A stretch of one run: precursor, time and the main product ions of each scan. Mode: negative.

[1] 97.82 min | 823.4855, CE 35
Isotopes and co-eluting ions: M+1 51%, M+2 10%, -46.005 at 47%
mz=365.2897 | relInt=84
mz=740.5682 | relInt=32
mz=764.4299 | relInt=999
mz=765.2141 | relInt=37
mz=788.4053 | relInt=111
mz=805.2208 | relInt=62
mz=806.3193 | relInt=34

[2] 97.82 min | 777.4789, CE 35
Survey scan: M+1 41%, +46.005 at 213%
mz=226.0589 | relInt=55
mz=249.1684 | relInt=209
mz=253.0953 | relInt=122
mz=291.2574 | relInt=999
mz=414.3220 | relInt=51
mz=527.1475 | relInt=360
mz=562.9567 | relInt=58
mz=609.2332 | relInt=53
mz=629.2711 | relInt=68
mz=684.5379 | relInt=118
mz=702.3315 | relInt=73
mz=703.5412 | relInt=146
mz=709.2250 | relInt=94
mz=712.3601 | relInt=86
mz=713.0544 | relInt=184
mz=716.9555 | relInt=97
mz=717.7067 | relInt=110
mz=730.7873 | relInt=127
mz=733.3761 | relInt=76
mz=741.4688 | relInt=87
mz=759.6248 | relInt=168
mz=760.3649 | relInt=75

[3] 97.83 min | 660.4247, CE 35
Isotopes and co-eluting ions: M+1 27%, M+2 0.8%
mz=201.2522 | relInt=866
mz=202.2472 | relInt=287
mz=279.2202 | relInt=999
mz=280.1698 | relInt=560
mz=385.1329 | relInt=59
mz=398.2828 | relInt=40
mz=399.4119 | relInt=50
mz=425.0721 | relInt=56
mz=458.3785 | relInt=49
mz=476.3313 | relInt=317
mz=477.2092 | relInt=263
mz=555.1594 | relInt=34
mz=563.6242 | relInt=45
mz=577.3392 | relInt=35
mz=580.7441 | relInt=45
mz=587.7202 | relInt=42
mz=593.5498 | relInt=33
mz=597.2022 | relInt=34
mz=601.2562 | relInt=34
mz=617.6281 | relInt=46
mz=641.9421 | relInt=39
mz=643.3307 | relInt=260

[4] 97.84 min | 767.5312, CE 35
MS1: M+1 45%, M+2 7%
mz=249.0305 | relInt=465
mz=267.1626 | relInt=208
mz=436.0106 | relInt=125
mz=467.3946 | relInt=148
mz=469.3370 | relInt=120
mz=487.1965 | relInt=389
mz=503.2294 | relInt=87
mz=505.2558 | relInt=999
mz=522.3776 | relInt=115
mz=525.4711 | relInt=87
mz=529.3392 | relInt=685
mz=621.3873 | relInt=78
mz=671.9285 | relInt=125
mz=676.5649 | relInt=93
mz=707.3255 | relInt=211
mz=713.3522 | relInt=69
mz=718.5438 | relInt=83
mz=721.1799 | relInt=157
mz=730.8582 | relInt=156
mz=732.0732 | relInt=122
mz=749.2522 | relInt=674
mz=749.8577 | relInt=282

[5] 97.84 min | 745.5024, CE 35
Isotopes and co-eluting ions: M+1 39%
mz=280.3088 | relInt=999
mz=326.3068 | relInt=291
mz=342.3290 | relInt=342
mz=415.3469 | relInt=460
mz=416.2245 | relInt=177
mz=465.1373 | relInt=97
mz=483.4832 | relInt=183
mz=489.5677 | relInt=246
mz=490.3625 | relInt=128
mz=507.4685 | relInt=435
mz=508.4797 | relInt=262
mz=509.4061 | relInt=111
mz=566.6070 | relInt=170
mz=582.4856 | relInt=105
mz=584.5771 | relInt=397
mz=599.5237 | relInt=340
mz=662.6544 | relInt=154
mz=681.9987 | relInt=193
mz=700.5182 | relInt=207
mz=701.9910 | relInt=205
mz=727.3441 | relInt=100
mz=728.6105 | relInt=98

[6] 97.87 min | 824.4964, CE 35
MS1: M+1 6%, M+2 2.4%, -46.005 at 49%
mz=365.1634 | relInt=72
mz=494.2755 | relInt=50
mz=764.3970 | relInt=999
mz=788.4525 | relInt=93
mz=805.0740 | relInt=90

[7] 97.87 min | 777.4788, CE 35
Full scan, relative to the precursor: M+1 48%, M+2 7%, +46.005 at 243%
mz=249.1143 | relInt=527
mz=273.2669 | relInt=114
mz=291.2349 | relInt=999
mz=309.1131 | relInt=112
mz=515.8251 | relInt=104
mz=522.3258 | relInt=119
mz=527.1161 | relInt=413
mz=545.3708 | relInt=96
mz=585.6555 | relInt=99
mz=643.3398 | relInt=66
mz=693.0587 | relInt=249
mz=701.4133 | relInt=67
mz=702.6370 | relInt=82
mz=703.5495 | relInt=160
mz=709.4117 | relInt=73
mz=713.0085 | relInt=201
mz=715.4213 | relInt=95
mz=716.2680 | relInt=84
mz=726.2447 | relInt=68
mz=732.4800 | relInt=124
mz=757.2993 | relInt=115
mz=759.7154 | relInt=456

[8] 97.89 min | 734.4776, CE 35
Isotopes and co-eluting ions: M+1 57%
mz=277.3156 | relInt=999
mz=474.2508 | relInt=200
mz=642.3868 | relInt=42
mz=644.4427 | relInt=50
mz=650.4033 | relInt=44
mz=673.9782 | relInt=35
mz=688.0156 | relInt=44
mz=689.8810 | relInt=33
mz=690.7880 | relInt=36
mz=715.6380 | relInt=55

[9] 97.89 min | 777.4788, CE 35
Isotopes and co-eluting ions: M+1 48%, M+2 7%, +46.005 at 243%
mz=249.2536 | relInt=322
mz=253.2597 | relInt=113
mz=291.2815 | relInt=999
mz=292.2414 | relInt=163
mz=328.3436 | relInt=121
mz=465.7729 | relInt=139
mz=527.5695 | relInt=624
mz=537.5121 | relInt=116
mz=542.5500 | relInt=142
mz=546.5244 | relInt=121
mz=605.4005 | relInt=127
mz=698.6813 | relInt=113
mz=714.0054 | relInt=165
mz=718.8331 | relInt=149
mz=719.6824 | relInt=131
mz=724.5457 | relInt=103
mz=731.6701 | relInt=215
mz=732.5193 | relInt=113
mz=743.4821 | relInt=261
mz=759.1700 | relInt=348
mz=759.8890 | relInt=173
mz=760.6724 | relInt=320

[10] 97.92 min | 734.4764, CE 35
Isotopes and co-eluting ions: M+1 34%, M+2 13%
mz=277.2597 | relInt=999
mz=456.2799 | relInt=48
mz=474.2766 | relInt=130
mz=481.4222 | relInt=63
mz=548.6741 | relInt=57
mz=660.4826 | relInt=39
mz=688.1295 | relInt=56
mz=689.8521 | relInt=72
mz=715.7766 | relInt=80
mz=718.4397 | relInt=42

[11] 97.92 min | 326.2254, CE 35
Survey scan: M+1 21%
mz=135.0673 | relInt=999
mz=153.0550 | relInt=35
mz=170.0137 | relInt=109
mz=173.9637 | relInt=227
mz=175.1529 | relInt=111
mz=176.1167 | relInt=41
mz=182.9538 | relInt=630
mz=184.0466 | relInt=315
mz=184.9745 | relInt=121
mz=189.2028 | relInt=189
mz=198.2170 | relInt=42
mz=202.2007 | relInt=54
mz=212.1206 | relInt=63
mz=239.2087 | relInt=76
mz=242.2459 | relInt=145
mz=257.2358 | relInt=230
mz=258.1986 | relInt=33
mz=262.3031 | relInt=37
mz=279.2343 | relInt=65
mz=281.3505 | relInt=108
mz=282.1843 | relInt=76

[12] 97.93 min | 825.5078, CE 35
mz=365.2224 | relInt=122
mz=481.1451 | relInt=31
mz=507.4179 | relInt=87
mz=543.1597 | relInt=32
mz=545.4021 | relInt=78
mz=694.6557 | relInt=41
mz=741.0863 | relInt=50
mz=764.2105 | relInt=120
mz=765.4078 | relInt=999
mz=779.2640 | relInt=116
mz=788.9822 | relInt=45
mz=789.7825 | relInt=49
mz=790.4385 | relInt=43
mz=802.7311 | relInt=49
mz=805.2857 | relInt=31
mz=806.6435 | relInt=47
mz=807.7184 | relInt=77

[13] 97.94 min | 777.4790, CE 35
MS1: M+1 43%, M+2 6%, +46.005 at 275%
mz=253.2000 | relInt=130
mz=291.2876 | relInt=999
mz=292.1635 | relInt=323
mz=310.1260 | relInt=120
mz=430.2969 | relInt=206
mz=497.5596 | relInt=124
mz=528.1654 | relInt=547
mz=546.6159 | relInt=221
mz=637.4634 | relInt=178
mz=650.5571 | relInt=339
mz=676.1514 | relInt=170
mz=686.7840 | relInt=157
mz=690.3035 | relInt=141
mz=704.8852 | relInt=214
mz=713.9650 | relInt=571
mz=716.0045 | relInt=262
mz=733.3521 | relInt=265
mz=736.6647 | relInt=167
mz=743.1570 | relInt=197
mz=750.0164 | relInt=150
mz=759.0645 | relInt=312
mz=760.0612 | relInt=645

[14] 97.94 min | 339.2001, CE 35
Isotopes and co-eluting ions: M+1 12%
mz=183.0440 | relInt=999
mz=184.1006 | relInt=622
mz=185.0100 | relInt=35
mz=197.0263 | relInt=73
mz=271.1297 | relInt=42
mz=275.1899 | relInt=133
mz=279.1846 | relInt=35
mz=295.2847 | relInt=141
mz=297.2851 | relInt=38
mz=321.2330 | relInt=394

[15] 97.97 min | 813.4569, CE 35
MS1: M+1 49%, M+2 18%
mz=278.9283 | relInt=49
mz=291.0497 | relInt=44
mz=293.0021 | relInt=40
mz=327.0446 | relInt=41
mz=345.2755 | relInt=39
mz=351.0430 | relInt=41
mz=531.4220 | relInt=39
mz=533.2803 | relInt=999
mz=534.2707 | relInt=90
mz=535.4160 | relInt=925
mz=536.4215 | relInt=125
mz=559.3733 | relInt=213
mz=561.1717 | relInt=400
mz=562.4398 | relInt=101
mz=563.4720 | relInt=288
mz=684.7100 | relInt=45
mz=695.7465 | relInt=44
mz=729.4370 | relInt=45
mz=745.4329 | relInt=336
mz=766.9453 | relInt=36
mz=781.3903 | relInt=80
mz=792.8903 | relInt=354

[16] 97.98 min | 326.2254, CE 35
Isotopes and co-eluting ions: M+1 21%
mz=134.9524 | relInt=999
mz=159.1147 | relInt=42
mz=169.9965 | relInt=70
mz=171.1049 | relInt=50
mz=174.1083 | relInt=308
mz=175.1482 | relInt=104
mz=183.0136 | relInt=541
mz=184.0501 | relInt=549
mz=185.0590 | relInt=157
mz=189.1977 | relInt=180
mz=198.1143 | relInt=60
mz=199.1095 | relInt=118
mz=239.1695 | relInt=44
mz=242.1541 | relInt=236
mz=254.9713 | relInt=72
mz=257.2492 | relInt=280
mz=257.9802 | relInt=54
mz=268.2032 | relInt=58
mz=282.3334 | relInt=82
mz=298.1723 | relInt=42
mz=307.3632 | relInt=190
mz=308.1622 | relInt=80

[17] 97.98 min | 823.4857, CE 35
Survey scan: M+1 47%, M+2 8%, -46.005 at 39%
mz=280.7674 | relInt=40
mz=343.0633 | relInt=61
mz=593.2185 | relInt=36
mz=697.0779 | relInt=85
mz=740.7635 | relInt=71
mz=755.6499 | relInt=34
mz=761.2829 | relInt=52
mz=764.4401 | relInt=93
mz=765.6016 | relInt=999
mz=767.2009 | relInt=73
mz=775.5212 | relInt=55
mz=785.3510 | relInt=48
mz=788.5065 | relInt=45
mz=805.0795 | relInt=199
mz=806.2698 | relInt=32
mz=807.2408 | relInt=64

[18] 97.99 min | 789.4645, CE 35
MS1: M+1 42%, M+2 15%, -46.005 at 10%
mz=227.0681 | relInt=70
mz=341.0058 | relInt=61
mz=533.2974 | relInt=279
mz=537.2178 | relInt=35
mz=539.3534 | relInt=999
mz=540.2770 | relInt=98
mz=557.3373 | relInt=35
mz=680.7123 | relInt=62
mz=699.7719 | relInt=35
mz=731.4518 | relInt=45
mz=745.1428 | relInt=45
mz=771.4177 | relInt=118

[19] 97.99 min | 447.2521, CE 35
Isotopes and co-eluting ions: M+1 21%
mz=279.3097 | relInt=999

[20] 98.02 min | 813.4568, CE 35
mz=279.2445 | relInt=44
mz=342.8933 | relInt=45
mz=438.3787 | relInt=49
mz=493.1072 | relInt=51
mz=527.5156 | relInt=52
mz=533.2079 | relInt=999
mz=534.3264 | relInt=170
mz=535.4163 | relInt=744
mz=536.3266 | relInt=134
mz=552.2004 | relInt=49
mz=559.3060 | relInt=202
mz=560.6114 | relInt=138
mz=561.4188 | relInt=234
mz=562.5314 | relInt=70
mz=563.4812 | relInt=224
mz=745.1478 | relInt=126
mz=755.6498 | relInt=37
mz=766.1946 | relInt=66
mz=777.2826 | relInt=48
mz=793.0508 | relInt=72
mz=794.4010 | relInt=62
mz=795.5786 | relInt=73

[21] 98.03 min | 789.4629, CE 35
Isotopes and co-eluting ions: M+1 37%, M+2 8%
mz=225.2243 | relInt=37
mz=227.0889 | relInt=105
mz=255.3039 | relInt=36
mz=533.2963 | relInt=347
mz=537.4182 | relInt=60
mz=539.2316 | relInt=999
mz=540.3370 | relInt=95
mz=551.6968 | relInt=32
mz=681.0178 | relInt=40
mz=683.9461 | relInt=36
mz=704.8002 | relInt=35
mz=729.0762 | relInt=73
mz=733.2247 | relInt=33
mz=765.6506 | relInt=36
mz=771.5140 | relInt=112
mz=775.4070 | relInt=30

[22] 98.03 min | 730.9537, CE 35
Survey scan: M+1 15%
mz=268.9603 | relInt=695
mz=281.1204 | relInt=926
mz=281.9048 | relInt=206
mz=306.8673 | relInt=364
mz=319.2668 | relInt=237
mz=331.0022 | relInt=501
mz=369.1104 | relInt=271
mz=381.1243 | relInt=320
mz=427.0751 | relInt=287
mz=431.2884 | relInt=294
mz=493.3679 | relInt=283
mz=507.3477 | relInt=400
mz=570.5563 | relInt=747
mz=651.7041 | relInt=214
mz=657.3578 | relInt=286
mz=660.8002 | relInt=569
mz=662.1752 | relInt=494
mz=672.4451 | relInt=252
mz=687.0491 | relInt=555
mz=695.1053 | relInt=215
mz=712.5899 | relInt=995
mz=713.7010 | relInt=999

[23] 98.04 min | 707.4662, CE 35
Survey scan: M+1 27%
mz=233.2079 | relInt=31
mz=277.3146 | relInt=540
mz=279.2891 | relInt=999
mz=429.2715 | relInt=35
mz=445.2519 | relInt=85
mz=447.2898 | relInt=73
mz=507.4495 | relInt=31
mz=537.5605 | relInt=37
mz=593.5303 | relInt=33
mz=605.8045 | relInt=30
mz=645.4457 | relInt=45
mz=647.9845 | relInt=66
mz=649.4000 | relInt=31
mz=663.1145 | relInt=181
mz=679.4769 | relInt=33
mz=688.5273 | relInt=84
mz=689.7071 | relInt=263

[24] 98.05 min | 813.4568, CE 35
mz=227.2179 | relInt=74
mz=525.5430 | relInt=39
mz=533.3212 | relInt=85
mz=534.3163 | relInt=77
mz=535.4513 | relInt=734
mz=537.2714 | relInt=999
mz=538.2635 | relInt=79
mz=561.3726 | relInt=605
mz=562.3019 | relInt=106
mz=563.3907 | relInt=580
mz=579.1489 | relInt=47
mz=581.1782 | relInt=41
mz=681.0701 | relInt=40
mz=710.1810 | relInt=70
mz=713.7203 | relInt=63
mz=747.7310 | relInt=38
mz=759.7845 | relInt=87
mz=765.4344 | relInt=128
mz=771.9070 | relInt=74
mz=779.6012 | relInt=81
mz=783.5804 | relInt=56
mz=797.5134 | relInt=57

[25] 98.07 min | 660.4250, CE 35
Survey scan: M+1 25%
mz=201.0860 | relInt=979
mz=279.3129 | relInt=999
mz=380.3181 | relInt=43
mz=398.3358 | relInt=34
mz=458.4799 | relInt=50
mz=476.2829 | relInt=412
mz=528.1376 | relInt=44
mz=613.9299 | relInt=42

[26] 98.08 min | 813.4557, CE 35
mz=227.2381 | relInt=109
mz=379.3364 | relInt=52
mz=533.4566 | relInt=67
mz=534.1901 | relInt=56
mz=535.2296 | relInt=993
mz=536.3707 | relInt=376
mz=537.3517 | relInt=999
mz=538.3020 | relInt=124
mz=561.4925 | relInt=831
mz=563.4722 | relInt=431
mz=564.2681 | relInt=161
mz=579.5870 | relInt=90
mz=580.2948 | relInt=54
mz=653.3250 | relInt=66
mz=681.2621 | relInt=61
mz=704.3545 | relInt=111
mz=741.3380 | relInt=133
mz=761.9379 | relInt=141
mz=771.6024 | relInt=201
mz=779.4469 | relInt=194
mz=794.9085 | relInt=66
mz=797.0258 | relInt=270

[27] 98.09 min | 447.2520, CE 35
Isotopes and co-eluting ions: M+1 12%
mz=279.3225 | relInt=999
mz=429.4956 | relInt=76

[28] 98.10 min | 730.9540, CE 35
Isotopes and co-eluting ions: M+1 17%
mz=280.9818 | relInt=512
mz=331.0188 | relInt=795
mz=475.0187 | relInt=275
mz=487.3518 | relInt=294
mz=530.9955 | relInt=828
mz=550.7218 | relInt=612
mz=567.7114 | relInt=377
mz=612.5516 | relInt=393
mz=626.3253 | relInt=512
mz=628.3623 | relInt=284
mz=648.5256 | relInt=264
mz=670.8868 | relInt=999
mz=682.7195 | relInt=423
mz=684.2365 | relInt=331
mz=685.0915 | relInt=390
mz=686.5298 | relInt=460
mz=687.3700 | relInt=334
mz=703.2224 | relInt=293
mz=709.6446 | relInt=397
mz=712.1099 | relInt=399
mz=713.7952 | relInt=272
mz=715.5465 | relInt=611

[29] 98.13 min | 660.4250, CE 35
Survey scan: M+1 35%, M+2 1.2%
mz=201.1432 | relInt=795
mz=279.1769 | relInt=999
mz=380.2885 | relInt=62
mz=398.2872 | relInt=65
mz=476.3745 | relInt=480
mz=571.6923 | relInt=58
mz=642.2409 | relInt=74
mz=645.2607 | relInt=59

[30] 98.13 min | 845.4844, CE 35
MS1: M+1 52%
mz=535.5106 | relInt=43
mz=553.5656 | relInt=191
mz=681.4678 | relInt=74
mz=699.4647 | relInt=999
mz=781.0152 | relInt=203

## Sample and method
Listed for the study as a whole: Petroselinum crispum, blank sample
Mass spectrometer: LTQ-FT (Thermo Fisher Scientific)
This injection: tissue: shoot; organism: Petroselinum crispum; cultivar: Paramount; treatment: greenhouse grown, 34S labeled
Title: LC-MS analysis of parsley
Accession: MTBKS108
